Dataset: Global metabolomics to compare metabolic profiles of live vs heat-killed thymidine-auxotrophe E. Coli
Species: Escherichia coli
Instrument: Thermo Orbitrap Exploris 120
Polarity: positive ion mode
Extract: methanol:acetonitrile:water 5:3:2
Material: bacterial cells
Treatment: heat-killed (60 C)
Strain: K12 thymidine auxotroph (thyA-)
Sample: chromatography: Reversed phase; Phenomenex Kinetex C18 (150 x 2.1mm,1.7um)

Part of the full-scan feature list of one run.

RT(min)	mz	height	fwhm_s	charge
0.32	99.512	1.8e6	1	-
0.32	84.081	1.6e6	2	-
0.33	90.526	1.7e6	2	-
0.33	111.020	1.2e6	3	-
0.33	98.512	4.8e6	3	1
0.33	89.507	2.8e6	4	-
0.33	84.081	1.6e6	5	-
0.36	89.507	2.7e6	1	-
0.36	110.020	1.3e6	5	-
0.37	89.507	2.8e6	4	-
0.37	111.020	1.1e6	1	-
0.38	99.512	1.7e6	3	-
0.38	90.526	1.7e6	3	-
0.38	111.020	1.1e6	1	-
0.39	98.512	4.6e6	1	-
0.39	84.081	1.5e6	1	-
0.39	111.020	1.2e6	2	-
0.39	98.512	4.8e6	2	-
0.40	90.526	1.7e6	2	-
0.42	84.081	1.6e6	4	-
0.43	89.507	2.7e6	1	-
0.43	111.020	1.1e6	2	-
0.43	98.512	4.6e6	1	-
0.44	89.507	2.8e6	1	-
0.45	98.512	4.8e6	2	-
0.45	158.961	1.6e6	16	-
0.45	84.081	1.6e6	1	-
0.45	111.020	1.1e6	3	-
0.46	89.507	2.7e6	4	-
0.46	99.512	1.6e6	2	-
0.47	89.507	2.7e6	1	-
0.47	90.526	1.8e6	1	-
0.48	90.526	1.8e6	2	-
0.51	110.020	1.3e6	4	-
0.51	90.526	1.7e6	3	-
0.52	98.512	4.6e6	2	-
0.52	89.507	2.6e6	2	-
0.53	98.512	4.6e6	4	-
0.53	110.020	1.2e6	4	-
0.53	99.512	1.8e6	4	1
0.53	84.081	1.7e6	2	-
0.55	84.081	2.2e6	3	-
0.55	99.512	1.8e6	2	1
0.55	111.020	1.2e6	2	-
0.56	90.526	1.9e6	2	-
0.57	168.077	1.1e6	1	1
0.57	158.964	1.6e6	1	-
0.57	90.977	1.3e6	1	-
0.58	226.951	2.2e7	1	1
0.58	158.964	5.8e6	1	-
0.58	430.914	5.6e6	1	1
0.58	362.926	5.3e6	1	1
0.58	498.901	3.7e6	1	1
0.58	566.889	3.5e6	1	1
0.58	634.876	3.3e6	1	1
0.58	702.864	2.9e6	1	1
0.58	294.939	2.5e6	1	1
0.58	242.925	2.3e6	1	1
0.58	770.851	2.2e6	1	1
0.58	838.839	1.5e6	1	1
0.58	906.826	1.0e6	1	1
0.58	90.977	7.4e6	1	1
0.58	202.078	1.2e6	21	-
0.59	98.512	2.5e6	1	-
0.59	172.094	1.0e6	1	-
0.62	205.068	3.2e6	1	1
0.63	98.512	1.8e6	1	-
0.63	89.507	1.1e6	1	-
0.66	139.050	2.6e6	1	1
0.66	330.060	1.3e6	1	1
0.67	89.507	1.8e6	2	-
0.69	98.512	3.9e6	2	-
0.71	90.526	1.5e6	5	-
0.71	99.512	1.1e6	3	-
0.73	98.512	4.5e6	2	-
0.73	90.526	1.7e6	1	-
0.74	89.507	2.7e6	6	-
0.74	110.020	1.5e6	6	-
0.74	111.020	1.0e6	1	-
0.75	98.512	4.7e6	1	-
0.76	90.526	1.8e6	4	-
0.76	111.020	1.0e6	3	-
0.76	172.977	1.8e6	7	1
0.76	99.512	1.3e6	2	-
0.77	98.512	4.5e6	1	-
0.77	99.512	1.3e6	2	-
0.78	98.512	4.4e6	1	-
0.80	98.512	4.4e6	2	-
0.80	90.526	1.7e6	2	-
0.81	98.512	4.1e6	1	-
0.82	98.512	4.3e6	2	-
0.83	90.526	1.7e6	3	-
0.83	99.512	1.3e6	4	-
0.85	98.512	4.3e6	1	-
0.86	89.507	2.6e6	1	-
0.86	84.081	1.2e6	2	-
0.86	90.526	1.6e6	2	-
0.87	110.020	1.2e6	1	-
0.87	89.507	2.5e6	4	-
0.88	98.512	4.3e6	2	-
0.88	99.512	1.3e6	5	-
0.89	84.081	1.3e6	3	-
0.92	89.507	2.4e6	2	-
0.92	90.526	1.7e6	2	-
0.93	99.512	1.3e6	2	-
0.93	110.020	1.2e6	3	-
0.95	89.507	2.6e6	4	-
0.97	89.507	2.8e6	1	-
0.98	84.081	1.6e6	1	-
0.98	90.526	1.6e6	2	-
0.98	98.512	4.4e6	1	1
0.99	84.081	1.5e6	1	-
0.99	98.512	4.6e6	1	-
1.00	90.526	1.8e6	2	-
1.00	110.020	1.3e6	1	-
1.01	89.507	2.8e6	3	-
1.01	84.081	1.5e6	2	-
1.01	110.020	1.3e6	2	-
1.03	99.512	1.2e6	6	-
1.03	90.526	1.8e6	3	-
1.04	98.512	4.6e6	3	-
1.05	84.081	1.6e6	3	1
1.05	110.020	1.4e6	4	-
1.07	98.512	4.5e6	3	-
1.07	84.081	1.7e6	2	-
1.08	90.526	1.7e6	3	-
1.09	84.081	1.5e6	2	-
1.10	98.512	4.4e6	2	-
1.11	90.526	1.6e6	2	-
1.11	110.020	1.3e6	3	-
1.11	99.512	1.2e6	2	-
1.13	98.512	4.5e6	1	-
1.13	84.081	1.7e6	7	-
1.15	89.507	2.6e6	2	-
1.15	98.512	4.4e6	2	-
1.16	99.512	1.1e6	3	-
1.16	89.507	2.6e6	2	-
1.16	90.526	1.7e6	2	-
1.16	84.081	1.5e6	2	-
1.16	110.020	1.2e6	2	-
1.17	110.020	1.3e6	6	-
1.18	90.526	1.8e6	3	-
1.19	98.512	4.2e6	1	-
1.19	89.507	2.6e6	4	-
1.21	99.512	1.2e6	5	-
1.21	98.512	4.6e6	3	-
1.24	158.961	1.3e6	36	-
1.24	98.512	4.4e6	3	-
1.24	90.526	1.8e6	7	-
1.25	98.512	4.3e6	1	-
1.25	89.507	2.4e6	1	-
1.26	89.507	2.5e6	2	-
1.27	89.507	2.6e6	4	-
1.28	98.512	4.4e6	3	-
1.28	99.512	1.1e6	6	-
1.30	110.020	1.2e6	2	-
1.31	84.081	1.5e6	1	-
1.32	98.512	4.5e6	4	-
1.33	84.081	1.6e6	2	-
1.34	89.507	2.6e6	5	-
1.34	99.512	1.1e6	3	-
1.35	110.020	1.1e6	2	-
1.38	90.526	1.7e6	2	-
1.38	84.081	1.6e6	2	-
1.38	99.513	1.0e6	2	-
1.40	98.512	4.1e6	1	-
1.40	99.512	1.1e6	10	-
1.41	89.507	2.5e6	2	-
1.41	90.526	1.7e6	3	-
1.41	110.020	1.2e6	7	-
1.43	89.507	2.4e6	1	-
1.46	90.526	1.7e6	4	-
1.47	98.512	4.0e6	1	-
1.47	84.081	1.6e6	5	-
1.47	158.961	1.2e6	4	-
1.48	98.512	4.2e6	3	-
1.48	89.507	2.3e6	2	-
1.49	110.020	1.1e6	3	-
1.51	90.526	1.6e6	5	-
1.53	89.507	2.3e6	2	-
1.54	98.512	3.9e6	1	-
1.55	98.512	4.0e6	3	-
1.57	84.081	1.5e6	2	-
1.57	90.526	1.4e6	2	-
1.58	89.507	2.2e6	5	-
1.59	90.526	1.3e6	1	-
1.61	158.961	1.2e6	10	-
1.62	98.512	4.0e6	4	-
1.63	90.526	1.2e6	2	-
1.63	98.512	4.3e6	3	-
1.64	84.081	1.3e6	2	-
1.67	89.507	2.3e6	1	-
1.70	89.507	2.6e6	2	-
1.72	111.020	1.3e6	1	-
1.72	89.507	3.0e6	1	-
1.73	110.020	3.4e6	5	-
1.74	291.145	1.7e6	1	1
1.74	217.097	1.4e6	1	1
1.76	89.507	3.9e6	2	-
1.78	171.138	1.0e6	2	-
1.78	302.160	4.2e6	2	1
1.78	330.191	1.2e6	3	1
1.79	307.115	5.6e7	3	1
1.79	591.241	3.6e7	2	1
1.79	165.076	2.8e7	2	1
1.79	285.133	2.3e7	2	1
1.79	129.055	4.3e6	2	1
1.79	121.065	3.6e6	2	1
1.79	147.065	3.5e6	2	1
1.79	312.093	2.7e6	2	2
1.79	454.156	2.3e6	1	2
1.79	323.089	2.2e6	2	1
1.79	65.694	2.0e6	2	-
1.79	387.180	1.8e6	1	1
1.79	190.543	1.8e6	3	2
1.79	260.022	1.7e6	2	-
1.79	623.179	1.5e6	1	1
1.79	183.086	1.0e6	2	-
1.79	110.020	8.1e6	2	-
1.80	213.142	3.3e6	2	1
1.80	113.964	2.0e6	9	-
1.81	267.123	3.7e6	3	1
1.81	98.512	8.3e6	3	-
1.81	84.081	2.3e6	6	-
1.82	110.020	9.4e6	2	-
1.83	98.512	7.9e6	2	-
1.83	89.507	4.8e6	1	-
1.83	111.020	4.6e6	6	-
1.83	102.034	1.2e6	12	-
1.84	154.990	2.1e6	10	-
1.84	182.985	1.8e6	5	-
1.85	98.512	7.4e6	3	-
1.85	89.507	5.0e6	1	-
1.85	99.512	1.1e6	2	-
1.87	111.020	5.0e6	2	-
1.88	110.020	1.1e7	2	-
1.88	109.101	9.8e5	2	1
1.89	89.507	4.1e6	2	-
1.90	89.507	3.9e6	5	-
1.90	111.020	5.2e6	2	-
1.90	112.018	2.1e6	3	-
1.92	111.020	5.2e6	2	-
1.92	98.512	4.4e6	1	-
1.93	111.020	4.8e6	1	-
1.93	110.020	8.0e6	1	-
1.93	274.274	2.1e6	2	1
1.93	112.018	1.8e6	1	-
1.95	110.020	6.5e6	1	-
1.95	98.512	2.8e6	2	-
1.96	112.018	1.7e6	5	-
1.96	111.020	4.5e6	4	1
1.99	295.227	1.0e6	2	1
1.99	427.267	3.0e6	1	1
1.99	353.230	2.7e6	1	1
1.99	331.248	2.5e6	2	1
2.02	98.512	1.9e6	2	-
2.02	84.081	1.3e6	2	1
2.04	163.112	1.2e6	1	1
2.04	415.140	1.0e6	4	2
2.05	387.180	3.9e8	2	1
2.05	404.207	1.7e8	4	1
2.05	409.162	1.1e8	4	1
2.05	790.380	8.7e7	2	1
2.05	489.227	6.2e7	1	1
2.05	432.238	3.3e7	4	1
2.05	267.123	1.8e7	4	1
2.05	369.170	1.2e7	1	1
2.05	281.102	7.5e6	2	1
2.05	105.069	4.9e6	2	1
2.05	87.821	4.7e6	2	-
2.05	121.065	4.2e6	2	1
2.05	165.076	4.1e6	2	1
2.05	455.218	4.1e6	4	1
2.05	105.070	3.7e6	2	1
2.05	285.133	2.8e6	2	1
2.05	249.112	2.0e6	1	1
2.05	147.065	1.8e6	2	-
2.05	607.227	1.3e6	2	2
2.05	800.314	1.2e6	1	2
2.05	96.796	1.2e6	2	-
2.05	265.107	9.8e5	2	1
2.05	383.149	9.8e5	1	-
2.05	795.335	5.0e7	4	1
2.05	88.371	2.6e6	2	-
2.05	87.932	2.3e6	2	-
2.05	88.483	1.2e6	2	-
2.06	430.222	6.2e6	2	1
2.06	202.078	1.9e6	24	1
2.06	87.932	1.9e6	2	-
2.06	414.140	1.3e6	3	2
2.06	331.248	1.7e6	2	1
2.06	739.403	1.2e6	2	1
2.06	471.249	1.2e6	1	1
2.06	353.230	1.0e6	2	-
2.07	85.076	1.8e6	2	-
2.08	88.371	2.0e6	2	-
2.08	87.821	1.9e6	1	-
2.08	812.435	1.1e6	2	1
2.08	425.136	3.8e6	7	1
2.08	811.310	1.8e6	6	1
2.08	105.070	1.5e6	1	-
2.08	113.071	1.2e6	2	-
2.08	83.060	1.1e6	2	-
2.09	158.154	1.2e7	2	1
2.11	85.076	3.5e6	2	-
2.11	426.262	8.3e6	2	1
2.11	110.020	2.1e6	4	-
2.12	311.258	2.2e6	2	1
2.12	546.488	1.1e6	10	-
2.13	446.218	1.3e6	1	1
2.13	111.020	2.9e6	4	-
2.14	795.336	6.1e6	1	1
2.14	179.107	1.1e6	1	1
2.15	452.277	7.1e7	4	1
2.15	474.259	6.4e6	5	1
2.15	903.548	2.4e6	3	1
2.16	458.217	2.0e6	2	1
2.16	496.241	1.4e6	5	1
2.16	486.249	9.8e5	2	1
2.17	379.152	2.1e6	3	1
2.17	237.112	1.6e6	2	1
2.17	113.071	1.0e6	2	-
2.18	111.020	3.2e6	2	-
2.20	386.196	3.4e6	2	1
2.20	704.523	3.0e6	17	1
2.20	414.228	2.0e6	2	1
2.20	391.152	1.2e6	2	1
2.20	326.378	1.7e6	2	1
2.21	112.018	1.3e6	9	-
2.21	195.102	4.5e6	1	1
2.21	167.070	1.1e6	2	1
2.22	466.293	6.4e7	4	1
2.22	488.275	8.0e6	5	1
2.22	325.274	2.3e6	3	1
2.22	931.579	1.7e6	2	1
2.22	130.159	1.1e6	5	-
2.22	153.139	1.0e6	8	-
2.23	510.257	1.7e6	5	1
2.23	111.020	4.6e6	3	-
2.23	124.087	2.6e6	2	-
2.23	113.071	1.9e6	1	1
2.23	99.056	1.5e6	2	-
2.25	112.018	1.7e6	3	-
2.27	110.020	2.5e6	9	-
2.27	153.139	1.1e6	5	-
2.28	85.076	3.7e6	1	1
2.29	83.061	3.2e6	2	1
2.29	113.071	1.9e6	1	-
2.29	99.055	1.5e6	2	-
2.29	124.087	3.4e6	2	1
2.29	573.260	1.0e6	2	1
2.29	522.249	8.6e6	2	1
2.29	527.204	6.3e6	2	1
2.29	550.280	5.4e6	2	1
2.29	111.020	4.6e6	4	-
2.29	505.222	1.1e6	2	1
2.30	480.309	2.6e7	5	1
2.30	502.291	4.6e6	6	1
2.30	146.980	1.1e6	2	-
2.31	69.045	1.9e6	5	-
2.31	111.020	5.1e6	2	-
2.32	454.293	2.6e7	4	1
2.32	476.275	4.4e6	5	1
2.32	130.159	1.8e6	6	-
2.33	124.087	3.3e6	1	1
2.33	113.071	1.7e6	2	-
2.33	99.055	1.7e6	2	-
2.33	111.020	4.1e6	1	-
2.33	81.045	2.0e6	9	-
2.34	85.076	3.5e6	1	-
2.34	124.087	3.1e6	1	1
2.34	399.251	1.9e6	2	1
2.34	306.264	1.5e6	2	1
2.34	660.490	1.3e6	1	1
2.34	111.020	4.9e6	1	-
2.34	616.463	1.8e6	2	1
2.35	572.437	1.8e6	2	1
2.36	528.411	2.3e6	1	1
2.36	111.020	4.8e6	3	-
2.36	484.385	2.0e6	2	1
2.36	102.128	1.2e6	10	-
2.37	85.076	2.3e6	1	-
2.37	124.087	1.7e6	2	-
2.37	440.358	1.5e6	2	1
2.40	111.020	4.7e6	1	-
2.42	112.018	2.0e6	9	-
2.43	506.254	9.1e6	2	1
2.43	534.285	8.8e6	2	1
2.43	489.227	8.8e6	2	1
2.43	511.209	6.2e6	2	1
2.43	557.265	2.7e6	2	1
2.44	144.982	4.5e6	22	-
2.44	69.045	2.0e6	11	-
2.44	130.159	2.0e6	13	-
2.44	102.128	1.4e6	11	-
2.44	663.479	1.2e6	15	1
2.44	146.980	2.1e6	13	-
2.44	150.128	1.4e6	77	-
2.44	74.096	1.2e6	18	1
2.45	153.139	1.4e6	14	-
